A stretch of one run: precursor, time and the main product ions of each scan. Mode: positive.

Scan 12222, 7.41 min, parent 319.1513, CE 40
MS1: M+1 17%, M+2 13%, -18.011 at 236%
strong (>30%): 319.1512
medium (5-30%): 112.8957 212.0837 303.0330
weak (<5%): 57.9359 70.0651 82.9446 114.8930 116.8917 174.7917 256.2631

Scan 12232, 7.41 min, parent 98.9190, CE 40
strong (>30%): 98.9193
medium (5-30%): 53.0239 58.0655 81.0694

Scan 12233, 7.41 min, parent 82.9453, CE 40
strong (>30%): 55.0548 82.9452
weak (<5%): 53.0029 56.0502

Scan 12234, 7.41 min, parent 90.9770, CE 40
strong (>30%): 65.0391

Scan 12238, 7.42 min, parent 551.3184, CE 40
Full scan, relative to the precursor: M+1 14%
strong (>30%): 112.8958 327.0758 551.3235
medium (5-30%): 57.0704 114.8926 139.9140 214.2614 303.0434 328.0813 383.1346 439.2012 495.2672 496.2592
weak (<5%): 98.9182 288.9982 303.1200 331.7586

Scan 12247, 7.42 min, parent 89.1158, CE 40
strong (>30%): 72.0449 89.1161
medium (5-30%): 72.0813

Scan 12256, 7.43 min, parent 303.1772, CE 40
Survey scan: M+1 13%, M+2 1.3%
strong (>30%): 303.1772
weak (<5%): 112.8957

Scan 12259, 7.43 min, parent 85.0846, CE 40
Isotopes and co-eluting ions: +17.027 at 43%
strong (>30%): 50.8853 58.0654 69.0702 73.1344 74.4504

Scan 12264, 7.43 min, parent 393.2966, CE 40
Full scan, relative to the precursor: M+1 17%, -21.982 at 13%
strong (>30%): 393.2987
medium (5-30%): 114.8935 134.0961
weak (<5%): 96.9224 98.9188 112.8951 214.8206 238.9271 239.7998 303.0373 303.1045

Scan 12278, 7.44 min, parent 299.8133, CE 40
strong (>30%): 96.9221 98.9192 241.0954
medium (5-30%): 69.0243 89.0608 114.8936 123.9407 165.0884 187.0875 215.0796 216.0870 242.0983 256.1211 257.1266

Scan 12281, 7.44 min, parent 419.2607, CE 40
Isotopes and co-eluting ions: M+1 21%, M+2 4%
strong (>30%): 419.2606
weak (<5%): 418.9928 419.4661

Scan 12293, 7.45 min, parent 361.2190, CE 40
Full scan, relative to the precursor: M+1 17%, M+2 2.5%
strong (>30%): 361.2185
weak (<5%): 361.0032 361.3850 361.4278

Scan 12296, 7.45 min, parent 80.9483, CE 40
strong (>30%): 79.0546 80.9481
medium (5-30%): 53.0392
weak (<5%): 53.0028 65.0391 66.0469

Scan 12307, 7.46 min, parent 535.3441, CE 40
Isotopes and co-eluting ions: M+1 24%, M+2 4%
strong (>30%): 535.3444
weak (<5%): 91.0562 96.9227 112.8954 114.8934 139.9143 149.0450 167.0542 281.0509 299.0628 303.0729 477.2978

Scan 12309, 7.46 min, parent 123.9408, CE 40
strong (>30%): 55.0544 67.9337 69.0337 81.0700
medium (5-30%): 80.0871

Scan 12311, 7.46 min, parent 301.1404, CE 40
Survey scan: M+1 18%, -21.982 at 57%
strong (>30%): 301.1422
medium (5-30%): 98.9182 114.8923
weak (<5%): 58.0653 88.0745 96.9215 112.8942 139.9139 165.1779 225.7369

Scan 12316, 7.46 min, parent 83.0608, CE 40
strong (>30%): 55.0548
medium (5-30%): 53.0027
weak (<5%): 53.0395 56.0503 56.0584 83.0609

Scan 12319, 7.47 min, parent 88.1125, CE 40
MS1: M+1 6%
strong (>30%): 88.1123
medium (5-30%): 72.0448
weak (<5%): 55.0546 60.0449 70.0657

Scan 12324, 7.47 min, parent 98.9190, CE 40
strong (>30%): 57.0704 98.9195
medium (5-30%): 58.0297 58.0658 69.0343 70.0660 81.0710

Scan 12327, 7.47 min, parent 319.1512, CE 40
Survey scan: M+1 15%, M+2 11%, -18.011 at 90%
strong (>30%): 319.1508
medium (5-30%): 112.8958 212.0883 303.0831
weak (<5%): 70.0645 88.0754 114.8926 256.2636

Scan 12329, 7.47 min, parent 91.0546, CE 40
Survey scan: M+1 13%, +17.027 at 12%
strong (>30%): 91.0545
medium (5-30%): 65.0390
weak (<5%): 73.0471

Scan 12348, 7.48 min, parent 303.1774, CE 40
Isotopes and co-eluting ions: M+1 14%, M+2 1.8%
strong (>30%): 303.1769
weak (<5%): 112.8956

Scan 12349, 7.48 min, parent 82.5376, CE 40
strong (>30%): 55.0548 71.0296
medium (5-30%): 62.0242
weak (<5%): 53.0029 53.0393 72.0284 80.0580

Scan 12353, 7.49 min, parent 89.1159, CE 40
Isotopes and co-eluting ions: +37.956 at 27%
strong (>30%): 72.0449 89.1161
medium (5-30%): 72.0811

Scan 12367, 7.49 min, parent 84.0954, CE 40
strong (>30%): 53.0029 55.0549 56.0503 56.0583 63.0231 72.0282
medium (5-30%): 53.9979

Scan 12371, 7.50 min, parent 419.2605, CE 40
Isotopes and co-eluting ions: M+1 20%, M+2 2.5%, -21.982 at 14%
strong (>30%): 419.2605
weak (<5%): 177.0879

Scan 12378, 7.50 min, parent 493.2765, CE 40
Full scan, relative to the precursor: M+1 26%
strong (>30%): 493.2765
medium (5-30%): 86.0960 184.0725
weak (<5%): 57.0698 63.9142 102.1272 215.1059 303.0780 304.2601 322.2577 358.2344 376.7919 391.2694

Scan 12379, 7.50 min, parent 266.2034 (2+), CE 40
strong (>30%): 200.9227 223.9386 242.9702
medium (5-30%): 55.0548 57.0704 68.9827 69.0703 71.0860 81.0701 83.0859 95.0857 97.1014 128.0188 182.9126 201.9238 225.0963 243.1071 247.2417

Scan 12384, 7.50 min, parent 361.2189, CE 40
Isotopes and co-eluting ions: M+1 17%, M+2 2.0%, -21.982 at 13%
strong (>30%): 361.2181
weak (<5%): 117.0392

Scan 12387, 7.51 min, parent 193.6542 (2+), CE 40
strong (>30%): 170.6381 171.1394
medium (5-30%): 55.0547 69.0701 114.5755 121.5833 129.0203 130.0170 161.1257 161.6325 162.1342 171.6376 179.6429 180.1447 180.6430
weak (<5%): 130.5888 152.6291 170.1317

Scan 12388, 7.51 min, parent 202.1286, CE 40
strong (>30%): 78.9615 101.9773 118.9914 119.9876 137.9981
medium (5-30%): 58.9984 60.9511 76.9643 77.9651 100.9809 117.0396 117.9905 139.0185 143.0036 156.0361 157.0289 162.0346 180.0455

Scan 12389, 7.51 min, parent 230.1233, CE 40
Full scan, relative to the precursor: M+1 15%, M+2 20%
strong (>30%): 68.9827 86.9930 105.0036 128.0195 147.0077 147.0495
medium (5-30%): 82.0142 87.9946 100.0245 105.9811 110.0093 123.9906 129.0213 129.0410 148.0518 165.0607 170.0677 183.9559

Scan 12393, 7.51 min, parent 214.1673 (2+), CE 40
strong (>30%): 170.6381 171.1393
medium (5-30%): 55.0547 69.0701 114.5760 121.5836 152.6281 161.6329 162.1342 171.6378 173.1405 179.6433 180.1444 180.6458 182.1462 208.9545
weak (<5%): 161.1271 162.6329

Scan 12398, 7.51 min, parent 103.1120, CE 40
strong (>30%): 62.0243 71.0295 82.0142 100.0245
medium (5-30%): 60.0813 61.0846 80.0349
weak (<5%): 61.9518 62.9486 83.0156 101.0255

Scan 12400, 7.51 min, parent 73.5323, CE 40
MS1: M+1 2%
strong (>30%): 62.0243 71.0295
medium (5-30%): 56.0501 62.5250 71.5303 72.0280
weak (<5%): 55.0547 63.0231

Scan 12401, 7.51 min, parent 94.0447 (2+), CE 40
strong (>30%): 62.0243 71.0295
medium (5-30%): 62.5249 63.0230 71.5302 72.0282 82.0141 100.0245
weak (<5%): 53.0192 82.5374

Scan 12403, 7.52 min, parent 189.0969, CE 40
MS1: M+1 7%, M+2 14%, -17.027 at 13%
strong (>30%): 68.9826 86.9930 105.0034 147.0502
medium (5-30%): 69.9835 87.9939 105.9805 106.0042 123.9910 147.0093 148.0511
weak (<5%): 87.9704 123.0136 129.0399 165.0611

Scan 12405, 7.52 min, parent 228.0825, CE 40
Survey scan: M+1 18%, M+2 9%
strong (>30%): 103.9830 121.9934 145.0091
medium (5-30%): 85.9725 88.0760 122.9947 126.9989 140.0036 146.0098 163.0196 164.0408 168.0246 181.9604 182.0515 182.9566 187.0547 204.9753 205.9737

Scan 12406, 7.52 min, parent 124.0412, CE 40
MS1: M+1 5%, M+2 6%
strong (>30%): 83.0151 84.0115 101.0254 102.0220
medium (5-30%): 82.0145 100.0246 117.0393 119.0353 120.0330 124.0398
weak (<5%): 81.0705 119.0194

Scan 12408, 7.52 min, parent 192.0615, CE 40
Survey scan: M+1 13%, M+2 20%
strong (>30%): 110.0087 128.0191
medium (5-30%): 55.0548 68.9825 82.0140 86.9929 100.0244 111.0099 129.0206 146.0294
weak (<5%): 67.0547 69.9834 95.0855 147.0498 161.1265 170.0661 170.1316 182.9565

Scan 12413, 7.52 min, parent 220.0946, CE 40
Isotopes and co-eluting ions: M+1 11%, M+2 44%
strong (>30%): 76.9643 117.9904 137.0215 155.0320
medium (5-30%): 58.9539 77.9651 94.9747 99.9801 118.9917 136.0008 137.9987 138.0232 156.0338 160.0374 178.0477 179.0727 197.0794
weak (<5%): 137.0015

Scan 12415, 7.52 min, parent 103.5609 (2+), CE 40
strong (>30%): 62.0243 71.0295 82.0141 100.0245
medium (5-30%): 60.0813 61.0847 62.5250 63.0230 71.5303 72.0282 80.0349 82.5377 83.0154 101.0258 102.0220
weak (<5%): 62.9484 84.0117 118.0346

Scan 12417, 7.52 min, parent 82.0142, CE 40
strong (>30%): 62.0243 71.0295
medium (5-30%): 55.0547 82.0141
weak (<5%): 80.0347

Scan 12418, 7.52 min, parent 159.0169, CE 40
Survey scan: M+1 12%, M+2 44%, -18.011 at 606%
strong (>30%): 58.9539 76.9643 99.9801 117.9905 136.0008
medium (5-30%): 94.9748 99.0294 117.0397 137.0215 155.0332
weak (<5%): 58.9983 100.0235 118.0396 118.9918 137.0012 154.0116

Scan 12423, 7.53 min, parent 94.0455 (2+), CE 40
strong (>30%): 62.0243 71.0295
medium (5-30%): 62.5249 63.0230 71.5302 72.0282 82.0141 100.0245

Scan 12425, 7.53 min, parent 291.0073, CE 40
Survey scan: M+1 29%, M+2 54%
strong (>30%): 68.9826 86.9931 128.0190 225.9446 248.9610 267.9916
medium (5-30%): 82.0142 105.0036 110.0089 145.0091 147.0505 162.9932 207.9348 226.9451 243.9553 249.9630 268.9962 286.0036

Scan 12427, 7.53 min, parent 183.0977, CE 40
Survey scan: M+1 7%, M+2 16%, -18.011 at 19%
strong (>30%): 100.0243 101.9772 118.9915 119.9876
medium (5-30%): 58.9983 59.9547 60.9511 82.0141 99.0293 99.9802 100.9811 117.0397 117.9905 119.0553 137.0020 137.9980 140.0554 143.0032

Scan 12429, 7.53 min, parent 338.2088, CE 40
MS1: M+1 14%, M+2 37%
strong (>30%): 320.2429 338.2079
medium (5-30%): 221.9405 222.1327 300.2169 302.2320 318.2274 321.2448
weak (<5%): 112.0244 130.0348 198.9260 208.1192 236.1486 298.2018 303.1638 303.2369 316.2104 319.2300

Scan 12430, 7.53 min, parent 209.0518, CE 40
strong (>30%): 145.0092
medium (5-30%): 85.9726 103.9831 121.9933 126.9987 146.0099 149.0230 163.0197 168.0252
weak (<5%): 145.0304 162.9928

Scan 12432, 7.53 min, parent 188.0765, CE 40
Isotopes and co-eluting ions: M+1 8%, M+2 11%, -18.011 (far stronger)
strong (>30%): 68.9826 86.9930 105.0033 147.0501
medium (5-30%): 105.9804 121.9934 122.9939 123.9908 128.0190 146.0096 146.0310 147.0091
weak (<5%): 100.0245 103.9828 110.0089 123.0137 129.0394 165.0653

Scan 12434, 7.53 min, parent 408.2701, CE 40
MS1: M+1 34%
strong (>30%): 322.2580 340.2689 367.2430 368.2446 385.2540
medium (5-30%): 302.2311 304.2473 318.2244 320.2430 321.2455 323.2598 341.2714 348.2744 349.2342 350.2925 386.2616
weak (<5%): 208.9545 222.1336

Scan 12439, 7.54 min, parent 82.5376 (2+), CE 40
strong (>30%): 62.0243 71.0296
medium (5-30%): 55.0548 62.5249 63.0231 71.5302 72.0282 100.0244
weak (<5%): 80.0347

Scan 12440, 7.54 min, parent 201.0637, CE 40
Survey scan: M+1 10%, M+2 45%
strong (>30%): 76.9643 99.9801 117.9905
medium (5-30%): 58.9539 77.9651 94.9748 100.9812 118.9919 136.0009 137.0217 141.0062 155.0319 160.0376 178.0480
weak (<5%): 99.0294 117.0397 137.0016 159.0164

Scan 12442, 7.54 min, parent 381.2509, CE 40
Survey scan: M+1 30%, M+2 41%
strong (>30%): 320.2428 322.2585 340.2148 358.2346
medium (5-30%): 222.1332 302.2318 304.2474 318.2274 321.2445 323.2606 341.2169 359.2364
weak (<5%): 200.9227 236.1488 300.2166 303.2350 338.2517

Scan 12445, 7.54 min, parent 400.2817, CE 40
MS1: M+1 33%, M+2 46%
strong (>30%): 320.2430 322.2583 340.2269 358.2344 359.2369
medium (5-30%): 198.9256 200.9231 221.9421 223.9387 242.9708 302.2319 304.2470 321.2447 323.2605 335.8717 341.2158 342.2166 360.2330

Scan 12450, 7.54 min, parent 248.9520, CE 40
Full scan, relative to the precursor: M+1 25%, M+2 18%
strong (>30%): 202.9202 225.9364
medium (5-30%): 68.9826 70.9801 82.0141 86.9930 110.0089 112.0061 128.0191 130.0166 182.9568 184.9106 201.9234 203.9213 220.9311 224.9395 226.9371 243.9475

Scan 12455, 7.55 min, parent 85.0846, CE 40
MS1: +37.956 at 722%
strong (>30%): 69.0346 69.0698 82.3068

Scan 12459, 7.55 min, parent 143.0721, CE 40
strong (>30%): 60.9511 101.9773 119.9876 137.9981
medium (5-30%): 61.9517 102.9782 120.9887
weak (<5%): 59.9991 60.9958 101.0255 102.0212 119.0369 138.9990

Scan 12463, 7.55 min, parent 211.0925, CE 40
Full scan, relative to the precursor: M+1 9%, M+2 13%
strong (>30%): 68.9826 86.9931 105.0034 110.0088 128.0192 147.0500
medium (5-30%): 82.0142 87.9937 100.0246 111.0097 117.9905 129.0204 146.0301 147.0086 148.0516 151.0356 165.0604 170.0659

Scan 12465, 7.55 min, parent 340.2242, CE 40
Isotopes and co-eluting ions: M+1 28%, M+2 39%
strong (>30%): 320.2425 322.2577
medium (5-30%): 222.1338 300.2158 302.2321 304.2452 318.2268 321.2448 323.2604
weak (<5%): 55.0547 69.0704 198.9253 200.9230 208.1174 221.9419 223.9388 236.1492 316.2116

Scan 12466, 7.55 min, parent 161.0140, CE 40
strong (>30%): 60.9510 77.9651 78.9614 101.9772 119.9875 137.9982
medium (5-30%): 58.9539 58.9983 59.9547 76.9643 95.9755 96.9719 100.9811 117.0397 118.9914 137.0015 139.0190 157.0294

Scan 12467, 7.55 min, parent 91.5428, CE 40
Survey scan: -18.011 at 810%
strong (>30%): 65.0387 71.0294 82.0142
medium (5-30%): 62.0244 83.0141 84.0113

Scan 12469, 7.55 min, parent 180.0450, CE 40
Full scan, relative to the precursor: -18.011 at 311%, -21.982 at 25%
strong (>30%): 78.9615 119.9877
medium (5-30%): 60.9511 68.9826 76.9643 77.9652 86.9931 96.9720 99.0294 101.9773 117.0397 120.9892 135.0503 137.9986 138.0234 139.0189 156.0340 157.0299

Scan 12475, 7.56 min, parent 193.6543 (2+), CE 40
strong (>30%): 170.6381 171.1394 179.6432
medium (5-30%): 55.0548 69.0703 114.5761 117.9905 121.5837 129.0204 130.0167 161.1264 161.6325 170.0643 171.6379 180.1449 182.9564 210.9518 211.9523

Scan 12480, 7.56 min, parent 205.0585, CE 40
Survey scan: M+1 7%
strong (>30%): 62.9484 68.9826 80.9589 103.9743 121.9838 128.0192 139.9957 164.0387 200.9229
medium (5-30%): 82.0142 86.9930 103.9844 110.0089 141.0163 145.0069 163.0188 182.9572 199.9254

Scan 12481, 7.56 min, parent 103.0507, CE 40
strong (>30%): 62.0243 71.0296 82.0142 100.0245
medium (5-30%): 80.0350
weak (<5%): 60.0811 61.0846 61.9520 62.9485 83.0151 101.0254

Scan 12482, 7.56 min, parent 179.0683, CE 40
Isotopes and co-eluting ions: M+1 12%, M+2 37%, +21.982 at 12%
strong (>30%): 76.9643
medium (5-30%): 58.9539 60.9510 77.9651 78.9615 94.9748 97.0011 101.9773 115.0114 118.9919 119.9877 137.0013 137.0219 137.9986 138.0241 139.0187 155.0330 157.0296

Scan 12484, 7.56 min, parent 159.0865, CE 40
strong (>30%): 58.9539 76.9643 99.9801 117.9904 136.0007
medium (5-30%): 94.9747 99.0292 117.0396 137.0215 155.0334
weak (<5%): 100.0234 118.9918 137.0012 154.0114

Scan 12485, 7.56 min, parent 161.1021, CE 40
strong (>30%): 60.9511 77.9651 78.9615 101.9772 119.9876 137.9982
medium (5-30%): 58.9540 58.9983 59.9547 76.9643 95.9755 96.9719 100.9812 117.0397 117.9906 118.9915 139.0188 157.0287

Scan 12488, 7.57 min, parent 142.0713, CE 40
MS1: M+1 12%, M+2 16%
strong (>30%): 60.9511 101.9772 119.9876 137.9980
medium (5-30%): 58.9540 58.9983 59.9547 77.0088 82.0142 100.0244 100.9812 117.0398 118.9915 119.0372 137.0019
weak (<5%): 58.0658 99.0294 117.9907

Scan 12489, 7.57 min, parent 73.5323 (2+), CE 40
strong (>30%): 62.0243 71.0295
medium (5-30%): 62.5252 63.0229 71.5302 72.0283 82.0141 100.0246

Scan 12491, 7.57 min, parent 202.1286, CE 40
strong (>30%): 78.9615 101.9773 118.9915 119.9876
medium (5-30%): 58.9983 60.9511 76.9643 77.9652 96.9720 100.9812 117.0397 117.9905 137.9977 139.0185 143.0034 157.0286 162.0346 180.0451

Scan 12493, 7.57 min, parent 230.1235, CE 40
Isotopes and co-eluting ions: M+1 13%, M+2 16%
strong (>30%): 68.9826 86.9931 105.0035 128.0192 147.0499
medium (5-30%): 82.0142 105.9806 110.0089 123.9912 129.0396 147.0085 148.0507 165.0611 170.0653 183.9578 184.9544 188.8979 207.9723

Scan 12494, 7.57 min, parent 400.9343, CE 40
strong (>30%): 198.9260 200.9230 320.2428 322.2583 323.2607 340.2277 358.2348 359.2370
medium (5-30%): 221.9416 223.9385 304.2470 321.2463 324.2581 335.8727 341.2155 342.2170 354.9128 360.2323

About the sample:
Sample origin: Homo sapiens
Instrument: Thermo Q Exactive HF-X Orbitrap
Method: positive ion mode
Genotype: non-targeting control shRNA
Material: gastric cancer cells
Strain: SNU-668 Erastin-resistant
Run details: treatment: Control; chromatography: Reversed phase; ACQUITY UPLC HSS T3 (100 x 2.1 mm, 1.8 µm)
Data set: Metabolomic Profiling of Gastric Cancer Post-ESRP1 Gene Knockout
